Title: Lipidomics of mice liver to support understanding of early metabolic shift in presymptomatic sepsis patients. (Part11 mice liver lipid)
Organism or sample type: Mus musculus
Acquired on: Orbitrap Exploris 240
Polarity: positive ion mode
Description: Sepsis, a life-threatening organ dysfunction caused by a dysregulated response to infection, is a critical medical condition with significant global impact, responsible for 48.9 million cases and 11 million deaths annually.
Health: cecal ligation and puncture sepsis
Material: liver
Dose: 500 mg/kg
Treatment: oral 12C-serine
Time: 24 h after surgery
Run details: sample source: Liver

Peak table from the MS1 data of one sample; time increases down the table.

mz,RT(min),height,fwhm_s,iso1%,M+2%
851.491,10.93,3.1e5,12,-,-
783.509,10.93,2.7e5,10,44,-
805.494,10.93,1.4e5,15,-,-
838.627,10.94,8.7e5,16,42,-
851.575,10.94,1.9e5,9,-,-
867.475,10.94,1.4e5,12,-,-
752.559,10.95,1.4e6,11,-,-
776.559,10.95,9.5e5,12,-,-
372.244,10.95,1.4e5,13,-,-
684.556,10.95,1.2e5,9,64,-
734.571,10.96,1.4e5,9,-,-
689.512,10.96,1.3e5,7,71,-
777.563,10.98,5.1e5,12,-,-
704.515,10.98,1.4e5,5,-,-
840.637,11.00,1.3e5,15,-,-
282.905,11.08,3.2e5,129,-,-
806.569,11.19,3.9e5,13,59,-
608.525,11.22,1.6e5,12,-,-
226.891,11.22,1.1e5,125,-,-
613.481,11.23,1.5e5,10,-,-
232.928,11.25,1.3e5,131,-,-
779.579,11.25,1.2e5,16,-,-
778.576,11.28,2.0e5,18,-,-
689.513,11.38,1.6e5,11,-,-
710.572,11.38,1.3e5,12,-,-
596.526,11.40,2.0e5,11,-,-
601.480,11.43,1.8e5,12,40,-
796.622,11.50,4.4e5,14,56,16
686.572,11.51,1.1e6,11,42,-
664.499,11.51,9.2e5,11,-,-
772.621,11.51,2.1e5,20,-,-
714.603,11.52,1.4e5,11,-,-
782.569,11.54,9.9e5,15,51,-
700.588,11.54,4.0e5,11,47,-
784.578,11.61,1.9e5,19,-,-
702.603,11.63,1.8e5,11,46,-
660.556,11.64,1.2e6,12,47,13
665.511,11.65,8.2e5,11,46,11
664.457,11.65,4.3e5,13,-,-
766.611,11.65,1.5e5,17,54,-
708.512,11.66,9.2e5,13,50,-
681.485,11.66,7.2e5,11,42,14
688.587,11.66,4.9e5,11,56,13
702.544,11.66,1.6e5,14,36,-
822.597,11.66,1.3e5,15,56,-
794.569,11.67,7.9e5,12,51,17
663.454,11.69,9.3e5,14,-,-
732.552,11.71,1.4e5,23,-,-
712.588,11.73,1.0e6,15,47,-
650.572,11.73,1.2e5,14,-,-
792.551,11.74,2.6e5,12,51,-
622.541,11.78,3.1e5,14,41,12
726.604,11.79,3.1e5,15,52,15
643.469,11.79,1.3e5,17,36,-
705.485,11.80,1.1e6,15,48,19
627.496,11.80,2.2e5,15,62,-
740.619,11.83,1.4e5,13,-,-
774.538,11.88,1.3e5,11,-,-
752.559,11.89,1.3e6,13,45,13
838.632,11.89,9.8e5,13,54,-
862.632,11.97,5.6e5,13,61,28
772.621,11.97,2.6e5,15,51,-
807.635,11.97,2.4e5,13,52,-
781.621,11.97,1.3e5,12,48,-
778.577,12.00,1.8e5,15,55,-
782.570,12.02,1.1e6,13,51,20
804.549,12.04,1.3e5,11,37,-
301.216,12.06,1.2e5,13,-,-
642.582,12.09,1.5e5,12,-,-
740.265,12.22,1.4e5,11,71,57
418.880,12.24,1.3e5,127,-,-
612.556,12.39,1.9e5,11,46,-
605.455,12.40,5.2e5,12,-,-
590.484,12.41,3.3e5,12,23,-
584.525,12.42,5.6e5,12,36,10
606.458,12.43,2.4e5,10,36,-
589.480,12.44,8.0e5,12,-,-
728.561,12.45,1.4e5,12,37,-
655.470,12.47,1.1e6,10,45,14
662.572,12.47,7.4e5,11,45,-
676.588,12.47,3.1e5,12,48,-
872.569,12.47,2.1e5,14,48,-
203.086,12.50,1.3e5,19,-,-
833.649,12.51,1.7e5,14,62,-
940.556,12.52,1.3e5,14,59,-
690.603,12.52,1.2e5,11,-,-
785.653,12.54,1.0e6,14,47,12
808.583,12.54,1.0e6,5,-,-
768.554,12.54,1.0e6,3,61,-
834.601,12.54,9.5e5,3,-,-
780.553,12.54,6.3e5,3,-,-
744.552,12.54,3.8e5,3,50,-
836.613,12.54,3.4e5,3,39,-
757.557,12.54,3.0e5,4,-,-
716.523,12.54,2.9e5,4,-,-
732.549,12.54,2.3e5,4,-,-
826.632,12.54,2.2e5,10,53,-
826.573,12.54,1.3e5,11,38,-
714.603,12.55,1.7e5,12,-,-
772.566,12.58,1.2e5,8,-,-
691.528,12.62,3.2e5,11,45,-
707.500,12.62,2.5e5,12,-,-
687.575,12.62,2.3e5,13,-,-
288.922,12.63,3.2e5,136,-,-
686.572,12.65,4.7e5,13,-,-
350.892,12.65,2.5e5,137,-,-
798.593,12.68,1.4e5,16,-,-
665.511,12.73,9.9e5,17,47,12
681.485,12.73,7.2e5,17,42,-
718.295,12.73,5.0e5,12,-,-
702.603,12.73,1.9e5,17,49,-
796.585,12.74,7.7e5,13,53,-
616.499,12.75,8.2e5,13,-,-
688.587,12.75,5.3e5,17,49,-
652.588,12.75,2.5e5,12,-,-
702.321,12.75,1.4e5,12,37,-
632.474,12.76,4.2e5,13,38,11
770.569,12.76,1.6e5,14,-,-
719.298,12.78,1.7e5,13,58,-
617.502,12.78,1.6e5,11,-,-
683.488,12.78,1.3e5,17,34,-
631.470,12.79,1.0e6,13,-,-
638.572,12.79,6.2e5,13,42,-
820.584,12.82,1.7e5,13,57,-
838.632,12.86,1.2e6,18,55,-
566.551,12.86,5.9e5,11,42,9
588.533,12.86,3.2e5,12,34,-
548.540,12.87,2.9e5,12,51,-
639.640,12.87,1.7e5,11,51,-
220.935,12.95,1.5e5,130,-,-
707.500,13.03,1.9e5,11,-,-
538.519,13.03,1.2e5,7,-,-
686.572,13.04,5.4e5,9,43,-
676.551,13.04,1.6e5,9,-,-
718.536,13.04,1.2e5,3,-,-
714.600,13.05,2.0e5,10,55,-
426.343,13.05,2.0e5,10,-,-
656.400,13.05,1.3e5,4,-,-
691.528,13.06,3.3e5,10,49,-
285.221,13.06,1.9e5,6,-,-
382.317,13.06,1.7e5,3,-,-
592.566,13.07,2.0e5,7,-,-
658.509,13.07,1.7e5,4,-,-
473.377,13.07,1.4e5,3,-,-
654.549,13.08,2.2e5,4,-,-
770.566,13.08,2.1e5,3,-,-
720.542,13.08,1.7e5,5,-,-
798.261,13.08,1.5e5,5,-,-
711.398,13.08,1.4e5,6,-,-
593.514,13.09,1.4e6,6,42,-
677.466,13.09,1.1e6,6,44,-
667.606,13.09,9.4e5,6,26,-
624.557,13.09,3.7e5,6,56,-
864.647,13.09,2.8e5,22,-,-
740.618,13.09,2.7e5,6,-,-
780.071,13.09,2.2e5,5,-,-
760.585,13.09,2.2e5,6,-,-
565.354,13.09,1.6e5,3,-,-
735.536,13.09,1.5e5,5,-,-
952.577,13.09,1.4e5,5,-,-
712.587,13.10,9.7e5,5,47,-
726.533,13.10,4.1e5,8,-,-
813.439,13.10,3.3e5,7,47,-
659.505,13.10,3.2e5,3,-,-
572.437,13.10,2.5e5,7,-,-
696.596,13.10,2.5e5,5,-,-
673.455,13.10,2.4e5,7,-,-
682.579,13.10,2.3e5,6,58,-
553.408,13.10,2.1e5,5,-,-
781.948,13.10,2.0e5,6,-,-
699.516,13.10,1.9e5,5,-,-
808.590,13.10,1.8e5,4,-,-
754.635,13.10,1.7e5,4,-,-
745.455,13.11,6.5e5,6,46,-
263.237,13.11,3.2e5,3,-,-
484.384,13.11,2.9e5,11,-,-
470.369,13.11,2.7e5,6,-,-
743.045,13.11,2.5e5,5,-,-
708.196,13.11,2.2e5,4,-,-
610.184,13.11,2.1e5,5,-,-
1204.777,13.11,1.9e5,6,-,-
717.543,13.12,6.3e5,5,-,-
683.482,13.12,6.2e5,5,54,-
858.040,13.12,3.8e5,5,-,-
701.526,13.12,2.9e5,7,-,-
830.607,13.12,2.6e5,8,-,-
767.563,13.12,2.4e5,4,-,-
1053.281,13.12,2.3e5,5,-,-
868.643,13.12,2.2e5,6,-,-
236.168,13.12,1.7e5,9,-,-
540.447,13.13,2.6e5,8,-,-
800.209,13.13,2.4e5,6,-,-
719.034,13.13,2.0e5,6,-,-
737.918,13.15,3.1e5,3,-,-
681.845,13.15,2.8e5,5,94,-
794.081,13.15,2.3e5,3,-,-
533.280,13.15,2.0e5,6,-,-
584.473,13.15,1.7e5,8,-,-
408.368,13.15,1.5e5,9,-,-
709.516,13.16,6.9e5,5,51,-
